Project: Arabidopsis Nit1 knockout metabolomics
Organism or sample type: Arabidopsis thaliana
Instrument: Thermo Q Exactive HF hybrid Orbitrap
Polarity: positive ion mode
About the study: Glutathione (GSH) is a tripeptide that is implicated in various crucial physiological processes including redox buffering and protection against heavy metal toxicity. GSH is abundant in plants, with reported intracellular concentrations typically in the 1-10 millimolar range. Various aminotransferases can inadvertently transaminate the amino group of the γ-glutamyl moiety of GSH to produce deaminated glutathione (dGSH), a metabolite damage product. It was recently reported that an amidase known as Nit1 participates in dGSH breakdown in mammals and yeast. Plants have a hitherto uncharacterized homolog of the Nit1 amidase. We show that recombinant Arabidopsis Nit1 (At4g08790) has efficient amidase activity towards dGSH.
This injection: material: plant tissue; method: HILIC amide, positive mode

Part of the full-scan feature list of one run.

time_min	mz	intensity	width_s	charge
2.51	100.0758	7.6e6	3	-
2.51	145.0497	1.9e6	9	-
2.51	369.1913	1.4e6	8	1
2.51	175.1483	1.0e6	7	-
2.52	128.1435	7.8e6	2	1
2.53	203.1580	3.8e6	2	1
2.53	132.1020	2.8e6	2	-
2.54	88.0758	3.4e6	20	-
2.54	192.0657	6.5e6	7	-
2.54	285.0973	2.6e6	8	1
2.54	183.1382	2.5e6	8	-
2.54	107.0857	2.2e6	9	-
2.54	147.1169	2.0e6	7	-
2.54	149.0963	1.5e6	8	-
2.54	123.0806	1.4e6	8	-
2.54	127.0391	1.1e6	9	-
2.54	458.2178	1.1e6	3	-
2.54	112.0394	1.1e6	11	-
2.54	179.1432	1.1e6	8	-
2.55	100.0758	6.8e6	2	-
2.55	266.2442	2.4e6	2	-
2.55	167.1068	1.4e6	9	-
2.56	161.1108	4.2e6	2	1
2.56	146.1177	3.6e6	3	1
2.57	243.0978	1.4e6	10	-
2.58	189.1276	3.2e6	7	1
2.58	234.1339	2.4e6	8	1
2.58	425.1577	1.6e6	8	-
2.58	282.1550	1.4e6	21	-
2.58	375.3301	1.2e6	2	-
2.59	191.1432	7.8e6	12	-
2.59	237.1124	6.3e6	7	1
2.59	371.2069	5.9e6	7	-
2.59	209.1539	5.8e6	11	1
2.59	359.1705	4.0e6	7	-
2.59	165.1276	3.8e6	7	-
2.59	116.0708	3.2e6	14	-
2.59	137.0963	2.9e6	7	1
2.59	284.1132	1.8e6	5	1
2.59	442.1714	1.8e6	4	1
2.59	298.0561	1.6e6	5	-
2.59	366.2127	1.5e6	9	1
2.59	92.0370	1.3e6	2	-
2.59	190.1076	1.3e6	5	-
2.59	205.1226	1.2e6	7	-
2.59	376.1970	1.2e6	11	-
2.59	121.1013	1.1e6	9	-
2.59	81.0336	3.7e6	2	-
2.61	102.1308	2.9e6	6	-
2.61	102.1328	1.8e6	5	-
2.62	133.1013	4.4e6	6	-
2.62	116.0708	3.1e6	3	-
2.62	341.1712	2.6e6	6	1
2.62	189.1422	1.7e6	2	-
2.62	372.2107	1.3e6	6	1
2.62	284.1860	1.2e6	6	1
2.62	176.1470	3.0e6	2	1
2.64	299.0531	8.9e6	5	1
2.64	387.2018	7.2e6	12	-
2.64	180.0868	6.6e6	6	1
2.64	170.0813	4.2e6	5	1
2.64	197.1175	3.7e6	11	1
2.64	283.0791	3.2e6	5	1
2.64	178.0898	2.2e6	16	-
2.64	280.1031	2.2e6	17	-
2.64	288.1445	2.2e6	8	1
2.64	248.1115	1.7e6	13	-
2.64	262.0713	1.4e6	9	-
2.64	98.0602	1.4e6	6	-
2.64	69.5293	1.4e6	5	-
2.64	319.1503	1.1e6	5	-
2.64	137.0599	1.1e6	7	-
2.64	186.0763	1.0e6	12	-
2.65	100.0758	8.0e6	13	-
2.66	123.0918	1.7e6	3	-
2.66	132.1020	1.4e6	3	-
2.67	217.1337	2.3e6	3	1
2.68	135.0918	1.4e6	4	-
2.68	204.1597	1.2e6	3	-
2.68	223.1332	3.8e6	14	1
2.68	116.0707	2.6e6	8	-
2.68	139.9148	1.5e6	30	-
2.69	103.0577	4.5e6	6	1
2.70	88.1122	3.4e6	3	-
2.70	266.1600	1.7e6	6	-
2.70	146.0813	1.4e6	16	-
2.70	283.1213	1.1e6	5	-
2.71	132.0656	1.7e6	6	1
2.71	152.1071	1.0e6	3	-
2.71	369.1184	8.2e6	10	1
2.71	418.2075	6.3e6	6	-
2.71	80.1341	2.6e6	1	-
2.71	114.0551	1.8e6	6	1
2.71	162.1312	1.3e6	2	-
2.71	239.1281	1.1e6	7	1
2.72	103.0577	4.4e6	3	-
2.74	88.1122	6.4e6	3	1
2.74	352.1507	4.2e6	6	-
2.74	192.0504	3.6e6	9	1
2.74	419.2111	1.2e6	7	-
2.75	364.0878	4.8e6	9	-
2.75	347.0613	1.7e6	6	-
2.77	156.1384	2.4e6	3	1
2.78	100.0758	7.8e6	13	-
2.78	118.1228	7.3e6	3	1
2.80	109.0762	1.7e6	3	-
2.80	225.0628	5.1e6	8	-
2.80	204.1134	3.2e6	2	-
2.80	119.0493	3.1e6	3	1
2.80	196.0641	3.0e6	53	-
2.80	207.0539	2.7e6	5	-
2.80	132.1384	2.4e6	3	-
2.80	221.1287	1.3e6	2	-
2.80	322.1864	1.2e6	5	-
2.80	207.0506	1.1e6	8	-
2.80	193.0497	1.1e6	7	-
2.80	811.2064	1.1e6	7	1
2.81	795.2325	2.2e6	8	-
2.81	790.2771	1.8e6	5	1
2.81	225.1372	1.3e6	6	-
2.82	277.1550	3.7e6	4	1
2.82	121.0762	1.0e6	3	-
2.83	161.1108	1.6e6	2	-
2.84	111.0918	3.9e6	2	-
2.84	310.1500	3.8e6	9	1
2.84	242.1027	1.7e6	6	-
2.84	179.0705	1.1e6	5	-
2.84	366.2125	1.0e6	6	-
2.85	97.0286	1.6e6	6	-
2.85	205.0864	1.1e6	4	-
2.86	209.1538	7.2e6	7	1
2.86	147.0442	6.3e6	6	-
2.86	386.1212	5.6e6	7	-
2.86	81.0336	4.4e6	2	-
2.86	406.2442	3.8e6	7	1
2.86	91.0544	3.5e6	5	1
2.86	142.0977	2.1e6	2	-
2.86	129.1023	2.1e6	17	-
2.86	298.1865	2.0e6	5	-
2.86	116.0708	1.8e6	12	-
2.86	92.0370	1.5e6	3	-
2.86	227.1643	1.4e6	9	1
2.86	101.0368	1.2e6	7	-
2.86	598.2501	7.3e6	7	1
2.86	409.1110	6.4e6	4	1
2.86	432.1869	5.5e6	7	1
2.86	191.1432	3.6e6	7	1
2.86	538.2290	3.5e6	7	1
2.86	192.0421	2.3e6	3	-
2.86	130.1227	1.9e6	1	1
2.86	181.0861	1.6e6	3	-
2.86	265.1075	1.5e6	6	-
2.86	568.2395	1.4e6	6	-
2.88	130.1228	4.0e6	2	1
2.88	219.1129	1.7e6	3	1
2.88	124.0871	1.4e6	17	-
2.88	371.2068	1.3e6	7	-
2.89	75.0999	2.6e6	2	-
2.91	289.0558	1.1e6	11	-
2.91	200.0920	2.0e6	7	-
2.93	95.0856	6.6e6	3	-
2.93	194.1178	1.7e6	2	-
2.93	190.1076	1.5e6	6	-
2.93	328.0668	1.2e6	10	-
2.93	135.1169	5.4e6	3	-
2.93	113.0347	1.9e6	5	-
2.93	118.1228	1.2e6	3	-
2.96	123.0806	4.3e6	5	-
2.96	299.0531	2.7e6	6	1
2.96	113.0598	2.6e6	6	-
2.96	117.0734	2.1e6	3	-
2.96	129.1023	1.9e6	5	-
2.96	151.0755	1.7e6	5	-
2.96	409.1837	1.4e6	6	1
2.96	162.1360	1.2e6	4	-
2.96	190.1309	1.1e6	4	-
2.96	445.2550	1.1e6	6	-
2.96	283.0792	1.0e6	6	-
2.97	101.1075	1.1e6	3	-
2.98	100.0759	6.8e6	4	-
2.98	149.0963	8.4e6	5	1
2.98	163.1119	7.6e6	5	-
2.98	161.1326	7.3e6	5	-
2.98	189.1276	7.1e6	6	-
2.98	425.1577	5.1e6	5	1
2.98	381.1145	4.0e6	10	1
2.98	119.0857	3.4e6	5	1
2.98	346.0773	3.2e6	12	1
2.98	179.1432	3.0e6	6	-
2.98	113.0347	2.7e6	3	1
2.98	432.2596	2.7e6	6	1
2.98	176.0379	2.4e6	12	-
2.98	165.1276	2.1e6	6	-
2.98	780.5542	2.0e6	6	1
2.98	782.5695	1.7e6	12	-
2.98	107.0857	1.4e6	6	-
2.98	143.0817	1.4e6	5	-
2.98	121.1013	1.4e6	5	-
2.98	296.1708	1.4e6	7	-
2.98	147.1169	1.2e6	7	-
2.98	339.1080	1.1e6	7	1
2.98	369.1913	1.0e6	5	-
2.98	105.0701	1.0e6	4	-
2.99	95.0605	4.6e6	2	1
2.99	758.5697	1.3e6	6	1
3.01	204.1135	4.4e6	3	1
3.01	141.0408	2.5e6	4	-
3.01	113.0347	2.3e6	2	-
3.01	124.0871	1.9e6	7	-
3.01	139.9148	1.7e6	7	-
3.02	114.0551	1.3e6	6	-
3.02	563.2969	1.0e6	2	1
3.03	97.0762	2.3e6	3	-
3.03	192.0692	1.0e6	4	-
3.03	328.1970	3.0e6	3	1
3.03	180.1021	2.3e6	2	-
3.03	128.1071	1.6e6	2	-
3.03	241.1436	1.2e6	3	-
3.03	114.0915	1.1e6	2	-
3.06	104.4007	2.4e6	6	-
3.06	103.8145	2.3e6	6	-
3.07	279.2592	4.6e6	2	-
3.07	416.4232	2.9e6	5	-
3.07	416.4425	2.9e6	5	-
3.07	67.5492	2.3e6	3	-
3.07	67.5503	1.5e6	3	-
3.07	602.3931	1.4e6	2	-
3.07	271.1992	1.3e6	2	-
3.07	102.8211	5.0e6	4	-
3.07	105.4174	4.3e6	4	-
3.08	103.2204	1.4e6	3	-
3.09	105.4165	4.9e6	4	-
3.10	104.1264	8.3e6	3	-
3.10	104.0884	3.8e6	5	-
3.10	102.8223	3.4e6	3	-
3.10	108.1321	2.2e6	4	-
3.11	104.1128	8.2e6	5	-
3.11	92.0369	1.6e6	2	-
3.12	104.3991	3.1e6	6	-
3.12	103.8161	3.1e6	6	-
3.12	133.0796	2.5e6	3	-
3.12	148.1140	1.2e6	3	-
3.12	102.1027	1.2e6	2	-
3.12	241.1433	1.1e6	3	-
3.13	120.0843	8.3e6	3	-
3.14	124.0871	1.1e6	4	-
3.15	369.1185	6.6e6	8	1
3.15	310.1500	2.8e6	6	1
3.15	381.1145	2.6e6	8	-
3.15	104.1275	2.0e6	3	-
3.15	780.5541	1.9e6	12	1
3.15	268.2640	1.9e6	2	-
3.15	373.1286	1.6e6	7	-
3.15	369.1912	1.1e6	8	-
3.15	165.1276	1.1e6	6	-
3.15	296.1707	1.1e6	9	-
3.15	782.5687	1.1e6	12	-
3.15	193.0862	1.1e6	6	-
3.16	278.1238	1.1e6	6	-
3.16	144.1134	1.4e6	3	-
3.17	180.0868	4.1e6	10	-
3.17	208.1368	1.5e6	4	-
3.17	224.0769	1.4e6	11	-
3.17	340.0525	1.1e6	7	-
3.17	163.0755	9.9e5	4	-
3.19	85.0285	6.8e6	4	-
3.19	99.0918	3.7e6	3	-
3.20	175.0603	5.5e6	6	-
3.20	88.0758	3.4e6	24	-
3.20	210.0974	1.7e6	6	-
3.20	223.1330	1.5e6	9	-
3.20	245.1000	1.4e6	9	-
3.20	759.5733	1.0e6	12	-
3.21	97.0286	4.3e6	6	-
3.21	261.0739	2.4e6	10	-
3.21	756.5544	2.0e6	15	1
3.21	242.0873	1.8e6	11	-
3.21	114.1027	1.7e6	3	-
3.21	130.0653	1.3e6	6	-
3.22	241.1482	2.3e6	9	-
3.22	174.1028	5.2e6	3	1
3.22	88.0758	4.2e6	7	-
3.22	109.0286	1.4e6	10	-
3.23	486.2339	2.6e6	2	1
3.23	83.0856	2.3e6	2	-
3.23	198.0876	1.6e6	7	-
3.23	486.3068	1.6e6	2	1
3.23	196.0972	1.4e6	3	-
3.23	204.0870	1.3e6	8	-
3.23	778.5387	1.2e6	13	-
3.23	412.1213	1.2e6	7	-
3.23	356.0633	1.1e6	7	-
3.24	129.1023	4.9e6	5	-
3.24	133.0318	3.5e6	2	-
3.24	176.0379	2.9e6	12	-
3.24	119.0527	2.8e6	7	-
3.24	172.0606	1.3e6	6	-
3.24	99.0806	1.2e6	9	-
3.24	92.0370	1.1e6	6	-
3.24	115.0868	1.1e6	2	-
3.24	302.1238	1.0e6	7	-
3.24	170.0813	1.0e6	15	-
3.24	97.0286	4.5e6	3	1
3.24	191.1432	3.6e6	9	-
3.25	145.0497	7.6e6	12	1
3.25	105.1105	7.1e6	4	-
3.25	163.0603	4.5e6	9	-
3.25	83.0605	3.6e6	3	-
3.25	758.5694	1.9e6	16	-
3.25	407.2474	1.5e6	7	1
3.25	286.2744	1.3e6	3	-
3.25	139.0504	1.2e6	8	-
3.26	85.0285	7.4e6	4	1
3.26	127.0391	3.6e6	12	-
3.26	97.0286	4.4e6	4	1
3.26	224.1212	1.1e6	11	-
3.27	69.0449	3.4e6	4	-
3.27	227.1643	2.9e6	8	1
3.27	200.0919	1.8e6	7	-
3.27	142.0501	1.3e6	10	-
3.28	406.2441	6.8e6	8	-
3.28	418.2076	2.6e6	8	-
3.28	371.2069	1.3e6	8	1
3.28	427.1733	1.1e6	7	-
3.28	366.2125	1.0e6	6	-
3.28	100.0758	8.5e6	9	-
3.29	85.0285	5.8e6	4	-
3.29	222.1223	5.4e6	7	1
3.29	90.0550	1.5e6	4	-
3.29	171.1493	1.1e6	3	-
3.30	106.0686	1.6e6	2	-
3.30	89.0421	1.4e6	2	-
3.31	202.1075	7.8e6	5	1
3.31	184.0971	2.8e6	5	1
3.31	221.1161	2.4e6	5	-
3.31	92.0370	1.1e6	2	-
3.32	129.1023	6.4e6	6	1
3.32	85.0761	3.1e6	1	-
3.32	90.0550	1.5e6	4	-
3.35	196.0641	4.2e6	3	-
3.35	85.0285	3.9e6	4	-
3.35	150.0585	2.2e6	8	-
3.35	194.1214	2.1e6	2	-
3.35	86.0601	1.5e6	3	-
3.35	246.1145	1.4e6	3	-
3.35	220.1346	1.3e6	8	-
3.35	147.1169	1.3e6	3	-
3.36	386.1212	6.5e6	8	-
3.36	364.0878	6.1e6	5	1
3.36	328.1970	5.3e6	8	-
3.36	432.1870	5.1e6	7	1
3.36	175.0392	5.0e6	6	1
3.36	409.1111	3.9e6	3	1
3.36	147.0442	3.2e6	3	-
3.36	139.0755	2.5e6	5	1
3.36	305.1500	2.3e6	21	1
3.36	91.0544	2.2e6	3	-
3.36	347.0614	2.1e6	3	1
3.36	119.0493	2.0e6	6	-
3.36	795.2320	1.2e6	3	1
3.37	174.0763	3.5e6	11	-
3.39	232.1197	1.3e6	19	-
3.41	189.1276	7.9e6	8	1
3.41	163.1119	4.0e6	9	-
3.41	104.0708	2.9e6	3	-
3.41	123.0806	2.1e6	9	-
3.41	111.0554	2.1e6	10	-
3.41	174.1127	1.8e6	6	-
3.41	179.1433	1.6e6	11	-
3.41	147.1170	1.5e6	7	-
3.41	123.1170	1.3e6	7	-
3.42	135.1169	6.0e6	10	-
3.42	282.1557	3.2e6	5	1
3.42	353.1922	2.2e6	7	-
3.42	446.2584	9.9e5	12	-
3.42	192.0769	6.8e6	4	1
3.42	127.0980	1.4e6	3	-
3.44	445.2550	4.5e6	11	-
3.44	127.0867	1.1e6	3	-
3.45	149.0963	4.8e6	11	1
3.45	139.0504	4.3e6	8	1
3.45	161.1326	4.2e6	11	-
3.45	425.1576	4.1e6	9	-
3.45	118.0652	3.6e6	10	-
3.45	119.0857	2.1e6	8	1
3.45	113.0598	1.6e6	12	-
3.45	165.1276	1.3e6	8	-
3.45	192.0657	1.2e6	8	-
3.45	95.0857	6.8e6	5	-
3.45	378.1763	6.0e6	8	1
3.45	120.0446	2.7e6	8	1
3.45	432.2596	2.3e6	11	1
3.45	162.0762	1.4e6	8	-
3.45	163.0425	1.3e6	6	-
3.45	94.0653	1.0e6	8	-
3.47	158.0272	4.6e6	6	1
3.52	268.1394	5.1e6	13	1
3.52	118.0653	4.5e6	6	1
3.52	381.1145	2.3e6	10	-
3.52	241.1436	2.1e6	10	1
